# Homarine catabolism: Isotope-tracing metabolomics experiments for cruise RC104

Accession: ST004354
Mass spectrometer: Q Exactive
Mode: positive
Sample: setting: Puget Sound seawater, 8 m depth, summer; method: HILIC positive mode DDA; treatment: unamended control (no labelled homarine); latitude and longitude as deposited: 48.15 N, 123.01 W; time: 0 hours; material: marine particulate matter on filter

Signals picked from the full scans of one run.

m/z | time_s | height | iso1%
163.524 | 1216 | 7.3e3 | -
236.953 | 1217 | 1.5e4 | -
244.190 | 1217 | 9.8e3 | -
647.883 | 1217 | 8.6e3 | -
125.047 | 1217 | 8.1e3 | -
103.087 | 1217 | 8.0e3 | -
74.531 | 1217 | 7.5e3 | -
406.917 | 1217 | 7.5e3 | -
74.101 | 1219 | 9.3e3 | -
72.085 | 1219 | 8.2e3 | -
502.914 | 1220 | 9.8e3 | -
413.948 | 1220 | 6.7e3 | -
172.116 | 1220 | 6.5e3 | -
215.089 | 1222 | 3.1e4 | -
164.053 | 1222 | 1.2e4 | -
104.031 | 1222 | 7.5e3 | -
167.106 | 1222 | 7.2e3 | -
147.092 | 1223 | 1.3e4 | -
105.074 | 1223 | 8.6e3 | -
156.077 | 1223 | 8.5e3 | -
193.133 | 1223 | 8.4e3 | -
88.088 | 1223 | 7.8e3 | -
141.006 | 1223 | 7.5e3 | -
142.123 | 1225 | 8.4e3 | -
232.113 | 1226 | 7.6e3 | -
159.975 | 1226 | 6.5e3 | -
178.963 | 1226 | 6.3e3 | -
503.911 | 1227 | 8.9e3 | -
181.994 | 1227 | 7.4e3 | -
202.997 | 1227 | 6.4e3 | -
254.999 | 1229 | 1.2e4 | -
142.996 | 1229 | 7.5e3 | -
100.051 | 1229 | 6.4e3 | -
438.997 | 1232 | 8.5e3 | -
156.983 | 1233 | 2.9e4 | -
279.001 | 1233 | 1.1e4 | -
83.039 | 1233 | 8.4e3 | -
274.998 | 1233 | 7.4e3 | -
200.005 | 1233 | 7.2e3 | -
289.000 | 1234 | 7.5e3 | -
199.169 | 1234 | 7.2e3 | -
242.996 | 1236 | 8.5e3 | -
470.938 | 1236 | 7.4e3 | -
214.902 | 1236 | 6.4e3 | -
73.078 | 1237 | 1.1e4 | -
259.020 | 1237 | 9.2e3 | -
80.980 | 1237 | 7.8e3 | -
290.269 | 1237 | 6.6e3 | -
188.923 | 1239 | 9.5e3 | -
98.989 | 1239 | 7.8e3 | -
72.077 | 1239 | 7.8e3 | -
330.975 | 1239 | 7.4e3 | -
123.049 | 1240 | 3.1e4 | -
649.881 | 1240 | 6.6e3 | -
193.133 | 1240 | 6.4e3 | -
343.295 | 1242 | 9.0e3 | -
243.016 | 1242 | 7.0e3 | -
238.951 | 1242 | 6.5e3 | -
184.032 | 1243 | 9.3e3 | -
186.036 | 1244 | 1.2e4 | -
418.951 | 1244 | 8.8e3 | -
118.123 | 1244 | 7.8e3 | -
112.100 | 1246 | 1.3e4 | -
88.089 | 1246 | 1.2e4 | -
115.060 | 1246 | 1.1e4 | -
280.999 | 1246 | 8.7e3 | -
439.994 | 1247 | 9.5e3 | -
525.893 | 1247 | 8.2e3 | -
150.027 | 1250 | 1.0e4 | -
544.937 | 1250 | 8.7e3 | -
539.872 | 1250 | 7.5e3 | -
238.035 | 1250 | 6.3e3 | -
141.006 | 1250 | 6.2e3 | -
156.983 | 1251 | 2.9e4 | -
315.003 | 1251 | 1.0e4 | -
229.199 | 1251 | 8.9e3 | -
286.985 | 1251 | 8.9e3 | -
216.005 | 1251 | 7.7e3 | -
144.043 | 1251 | 7.0e3 | -
109.101 | 1253 | 8.5e3 | -
127.017 | 1253 | 6.4e3 | -
269.974 | 1254 | 1.3e4 | -
197.017 | 1254 | 6.5e3 | -
183.081 | 1254 | 6.4e3 | -
91.030 | 1255 | 1.7e4 | -
229.072 | 1255 | 1.1e4 | -
272.142 | 1255 | 9.1e3 | -
199.996 | 1255 | 8.4e3 | -
103.551 | 1255 | 8.2e3 | -
87.056 | 1255 | 7.9e3 | -
179.064 | 1255 | 7.0e3 | -
436.342 | 1255 | 6.9e3 | -
216.094 | 1257 | 2.7e4 | -
123.032 | 1257 | 2.7e4 | -
107.071 | 1257 | 2.7e4 | -
96.045 | 1257 | 1.9e4 | -
228.232 | 1257 | 1.9e4 | -
186.185 | 1257 | 1.9e4 | -
181.163 | 1257 | 1.8e4 | -
77.039 | 1257 | 1.7e4 | -
199.180 | 1257 | 1.6e4 | -
187.126 | 1257 | 1.5e4 | -
89.060 | 1257 | 1.4e4 | -
317.078 | 1257 | 1.2e4 | -
214.902 | 1257 | 1.1e4 | -
245.020 | 1257 | 1.1e4 | -
256.263 | 1257 | 9.8e3 | -
438.997 | 1257 | 9.6e3 | -
74.093 | 1257 | 9.5e3 | -
158.154 | 1257 | 7.5e3 | -
214.147 | 1257 | 7.3e3 | -
244.934 | 1257 | 6.9e3 | -
214.032 | 1257 | 6.7e3 | -
117.139 | 1257 | 6.6e3 | -
327.943 | 1257 | 6.5e3 | -
500.947 | 1257 | 6.5e3 | -
112.062 | 1258 | 2.1e4 | -
180.073 | 1258 | 1.7e4 | -
142.004 | 1258 | 1.4e4 | -
359.138 | 1258 | 1.4e4 | -
254.965 | 1258 | 1.2e4 | -
97.040 | 1258 | 1.1e4 | -
232.113 | 1258 | 1.1e4 | -
208.191 | 1258 | 8.1e3 | -
244.191 | 1258 | 7.8e3 | -
420.331 | 1258 | 6.4e3 | -
164.136 | 1259 | 2.8e4 | -
142.048 | 1259 | 1.7e4 | -
319.113 | 1259 | 1.2e4 | -
123.394 | 1259 | 1.2e4 | -
213.281 | 1259 | 1.0e4 | -
111.541 | 1259 | 8.8e3 | -
241.999 | 1259 | 7.0e3 | -
172.152 | 1261 | 1.7e4 | -
230.084 | 1261 | 8.7e3 | -
167.013 | 1261 | 8.2e3 | -
274.274 | 1261 | 6.8e3 | -
336.122 | 1262 | 8.8e3 | -
74.101 | 1262 | 7.3e3 | -
105.074 | 1262 | 7.2e3 | -
142.996 | 1264 | 1.2e4 | -
117.102 | 1264 | 1.0e4 | -
88.113 | 1264 | 9.2e3 | -
663.861 | 1264 | 9.1e3 | -
259.008 | 1264 | 8.2e3 | -
180.997 | 1264 | 7.2e3 | -
525.892 | 1264 | 6.9e3 | -
123.049 | 1265 | 2.7e4 | -
145.097 | 1265 | 2.3e4 | -
495.883 | 1265 | 1.0e4 | -
308.990 | 1265 | 9.6e3 | -
253.952 | 1265 | 9.2e3 | -
240.985 | 1265 | 7.9e3 | -
151.131 | 1265 | 7.6e3 | -
102.013 | 1266 | 1.0e4 | -
123.066 | 1266 | 9.8e3 | -
290.269 | 1266 | 6.5e3 | -
158.096 | 1266 | 6.3e3 | -
434.929 | 1268 | 1.1e4 | -
416.978 | 1268 | 7.8e3 | -
88.022 | 1268 | 6.9e3 | -
223.096 | 1269 | 1.8e4 | -
95.019 | 1269 | 9.3e3 | -
199.188 | 1269 | 8.9e3 | -
170.096 | 1269 | 8.1e3 | -
87.056 | 1269 | 7.2e3 | -
103.087 | 1271 | 1.0e4 | -
543.941 | 1271 | 9.0e3 | -
226.180 | 1271 | 7.7e3 | -
252.144 | 1271 | 7.2e3 | -
183.081 | 1272 | 1.1e4 | -
75.094 | 1272 | 9.2e3 | -
123.055 | 1272 | 8.0e3 | -
200.034 | 1272 | 7.9e3 | -
163.524 | 1272 | 7.3e3 | -
239.988 | 1272 | 6.8e3 | -
157.979 | 1273 | 3.1e4 | -
101.079 | 1273 | 8.4e3 | -
468.905 | 1273 | 8.2e3 | -
98.060 | 1273 | 7.6e3 | -
324.217 | 1273 | 6.9e3 | -
103.551 | 1275 | 9.8e3 | -
161.107 | 1275 | 8.9e3 | -
197.017 | 1275 | 7.9e3 | -
156.983 | 1276 | 2.5e4 | -
647.883 | 1276 | 9.3e3 | -
234.115 | 1276 | 7.9e3 | -
315.003 | 1276 | 7.6e3 | -
98.985 | 1276 | 6.4e3 | -
238.035 | 1278 | 8.8e3 | -
179.064 | 1278 | 8.7e3 | -
470.938 | 1278 | 7.3e3 | -
83.039 | 1279 | 1.1e4 | -
144.031 | 1279 | 9.3e3 | -
436.342 | 1279 | 8.0e3 | -
426.948 | 1279 | 7.3e3 | -
144.102 | 1279 | 7.1e3 | -
315.998 | 1279 | 7.1e3 | -
649.881 | 1280 | 8.7e3 | -
362.927 | 1280 | 6.8e3 | -
181.994 | 1280 | 6.6e3 | -
124.097 | 1280 | 6.5e3 | -
226.159 | 1280 | 6.5e3 | -
126.020 | 1282 | 7.9e3 | -
358.201 | 1282 | 7.4e3 | -
260.997 | 1283 | 8.0e3 | -
175.053 | 1283 | 7.1e3 | -
230.084 | 1283 | 7.0e3 | -
274.274 | 1283 | 6.9e3 | -
121.973 | 1283 | 6.4e3 | -
216.005 | 1285 | 9.7e3 | -
269.974 | 1285 | 9.5e3 | -
151.131 | 1285 | 8.5e3 | -
181.163 | 1285 | 8.4e3 | -
354.977 | 1285 | 6.9e3 | -
224.987 | 1286 | 8.1e3 | -
253.952 | 1286 | 7.4e3 | -
273.939 | 1286 | 6.8e3 | -
73.078 | 1286 | 6.5e3 | -
123.015 | 1287 | 1.0e4 | -
525.893 | 1287 | 8.7e3 | -
167.013 | 1287 | 7.0e3 | -
125.047 | 1289 | 9.6e3 | -
242.995 | 1289 | 9.5e3 | -
115.060 | 1289 | 8.8e3 | -
309.953 | 1289 | 7.0e3 | -
166.073 | 1290 | 9.9e3 | -
153.051 | 1290 | 9.4e3 | -
179.054 | 1290 | 9.4e3 | -
345.915 | 1290 | 8.8e3 | -
226.053 | 1290 | 8.3e3 | -
319.114 | 1290 | 6.4e3 | -
222.952 | 1292 | 1.0e4 | -
178.082 | 1292 | 9.0e3 | -
330.975 | 1292 | 8.2e3 | -
117.102 | 1292 | 7.6e3 | -
106.038 | 1292 | 6.4e3 | -
186.944 | 1293 | 1.8e4 | -
544.938 | 1293 | 8.7e3 | -
503.911 | 1295 | 1.0e4 | -
137.056 | 1295 | 7.5e3 | -
234.133 | 1296 | 8.3e3 | -
88.089 | 1296 | 7.6e3 | -
74.531 | 1296 | 6.7e3 | -
122.071 | 1296 | 6.6e3 | -
73.040 | 1297 | 8.3e3 | -
197.972 | 1298 | 1.3e4 | -
229.072 | 1298 | 1.1e4 | -
416.978 | 1298 | 8.5e3 | -
191.957 | 1298 | 8.1e3 | -
309.954 | 1298 | 7.8e3 | -
88.113 | 1300 | 8.4e3 | -
181.994 | 1300 | 8.1e3 | -
642.887 | 1300 | 7.9e3 | -
238.951 | 1300 | 7.0e3 | -
109.076 | 1300 | 6.9e3 | -
244.934 | 1300 | 6.5e3 | -
101.079 | 1300 | 6.4e3 | -
88.089 | 1301 | 9.9e3 | -
142.004 | 1301 | 9.6e3 | -
289.958 | 1301 | 8.4e3 | -
434.929 | 1303 | 1.2e4 | -
60.058 | 1303 | 7.8e3 | -
203.955 | 1303 | 7.7e3 | -
174.124 | 1303 | 7.5e3 | -
394.006 | 1303 | 6.6e3 | -
104.049 | 1304 | 1.2e4 | -
319.115 | 1304 | 8.2e3 | -
499.951 | 1304 | 6.7e3 | -
201.001 | 1306 | 9.8e3 | -
524.896 | 1306 | 9.2e3 | -
109.101 | 1306 | 8.1e3 | -
362.927 | 1307 | 9.2e3 | -
289.000 | 1307 | 8.0e3 | -
253.952 | 1307 | 7.7e3 | -
124.097 | 1307 | 7.3e3 | -
409.984 | 1307 | 7.3e3 | -
186.054 | 1307 | 6.7e3 | -
123.394 | 1308 | 1.2e4 | -
101.108 | 1308 | 7.8e3 | -
106.038 | 1310 | 9.7e3 | -
259.020 | 1311 | 9.6e3 | -
117.066 | 1311 | 9.5e3 | -
234.185 | 1311 | 9.1e3 | -
87.056 | 1311 | 8.4e3 | -
123.055 | 1311 | 7.9e3 | -
180.997 | 1311 | 7.7e3 | -
122.970 | 1311 | 7.1e3 | -
88.089 | 1312 | 1.1e4 | -
327.943 | 1312 | 1.1e4 | -
73.078 | 1312 | 1.0e4 | -
225.984 | 1312 | 9.7e3 | -
256.263 | 1312 | 9.2e3 | -
192.954 | 1312 | 8.7e3 | -
232.116 | 1312 | 7.9e3 | -
213.281 | 1312 | 7.0e3 | -
286.985 | 1314 | 1.0e4 | -
361.919 | 1314 | 1.0e4 | -
269.974 | 1314 | 8.9e3 | -
289.984 | 1314 | 8.2e3 | -
647.883 | 1314 | 8.0e3 | -
241.999 | 1314 | 8.0e3 | -
543.941 | 1314 | 7.7e3 | -
123.016 | 1314 | 6.7e3 | -
426.948 | 1315 | 7.4e3 | -
175.990 | 1315 | 7.3e3 | -
184.032 | 1315 | 7.1e3 | -
136.971 | 1316 | 1.7e4 | -
313.143 | 1316 | 1.0e4 | -
200.034 | 1316 | 9.2e3 | -
175.053 | 1316 | 8.2e3 | -
83.039 | 1318 | 1.6e4 | -
649.881 | 1318 | 7.6e3 | -
244.934 | 1318 | 7.5e3 | -
141.022 | 1318 | 6.7e3 | -
142.048 | 1319 | 1.3e4 | -
172.958 | 1319 | 7.7e3 | -
126.020 | 1319 | 6.6e3 | -
100.051 | 1321 | 8.9e3 | -
418.952 | 1321 | 8.3e3 | -
359.138 | 1321 | 8.0e3 | -
178.122 | 1321 | 8.0e3 | -
156.077 | 1321 | 7.3e3 | -
253.952 | 1321 | 7.2e3 | -
343.295 | 1322 | 1.1e4 | -
223.050 | 1322 | 1.0e4 | -
339.345 | 1322 | 9.1e3 | -
257.962 | 1322 | 8.0e3 | -
151.131 | 1322 | 7.7e3 | -
125.047 | 1322 | 7.4e3 | -
96.045 | 1324 | 9.5e3 | -
308.990 | 1325 | 8.0e3 | -
273.939 | 1325 | 7.7e3 | -
242.995 | 1325 | 7.0e3 | -
123.394 | 1326 | 1.3e4 | -
115.060 | 1326 | 1.0e4 | -
315.003 | 1326 | 7.9e3 | -
168.050 | 1326 | 7.9e3 | -
197.017 | 1326 | 7.6e3 | -
254.965 | 1327 | 1.0e4 | -
132.102 | 1327 | 9.9e3 | -
95.086 | 1327 | 9.6e3 | -
238.035 | 1327 | 7.6e3 | -
495.883 | 1327 | 6.9e3 | -
274.998 | 1329 | 8.4e3 | -
243.016 | 1329 | 6.7e3 | -
123.394 | 1330 | 1.1e4 | -
319.114 | 1330 | 1.0e4 | -
214.902 | 1330 | 7.9e3 | -
98.989 | 1331 | 7.3e3 | -
220.990 | 1331 | 6.8e3 | -
238.988 | 1333 | 3.0e4 | -
166.073 | 1333 | 1.2e4 | -
324.968 | 1333 | 8.4e3 | -
226.053 | 1333 | 7.1e3 | -
155.106 | 1333 | 6.6e3 | -
121.973 | 1334 | 7.7e3 | -
226.180 | 1334 | 7.6e3 | -
73.078 | 1334 | 6.7e3 | -
228.105 | 1334 | 6.4e3 | -
123.112 | 1334 | 6.3e3 | -
289.958 | 1336 | 8.7e3 | -
150.027 | 1336 | 8.7e3 | -
103.551 | 1336 | 8.1e3 | -
180.997 | 1336 | 8.1e3 | -
184.032 | 1336 | 6.4e3 | -
224.987 | 1339 | 9.1e3 | -
111.541 | 1339 | 7.7e3 | -
157.133 | 1339 | 6.9e3 | -
519.888 | 1339 | 6.9e3 | -
163.075 | 1339 | 6.7e3 | -
76.040 | 1339 | 6.3e3 | -
261.946 | 1340 | 1.3e4 | -
343.295 | 1341 | 7.7e3 | -
203.955 | 1341 | 7.2e3 | -
520.355 | 1341 | 6.3e3 | -
123.394 | 1343 | 1.2e4 | -
213.281 | 1343 | 9.2e3 | -
95.019 | 1343 | 9.2e3 | -
268.977 | 1343 | 8.8e3 | -
525.893 | 1343 | 8.0e3 | -
309.954 | 1344 | 9.4e3 | -
468.905 | 1344 | 6.8e3 | -
102.066 | 1344 | 6.4e3 | -
340.267 | 1346 | 2.2e4 | -
648.884 | 1346 | 7.5e3 | -
324.216 | 1346 | 7.5e3 | -
358.201 | 1346 | 7.4e3 | -
415.981 | 1347 | 7.8e3 | -
197.972 | 1348 | 9.4e3 | -
219.971 | 1348 | 6.8e3 | -
142.123 | 1348 | 6.7e3 | -
211.108 | 1348 | 6.3e3 | -
436.342 | 1350 | 1.4e4 | -
234.185 | 1350 | 7.6e3 | -
142.048 | 1351 | 1.4e4 | -
230.084 | 1351 | 1.0e4 | -
245.020 | 1351 | 9.7e3 | -
147.092 | 1351 | 8.5e3 | -
73.078 | 1351 | 8.0e3 | -
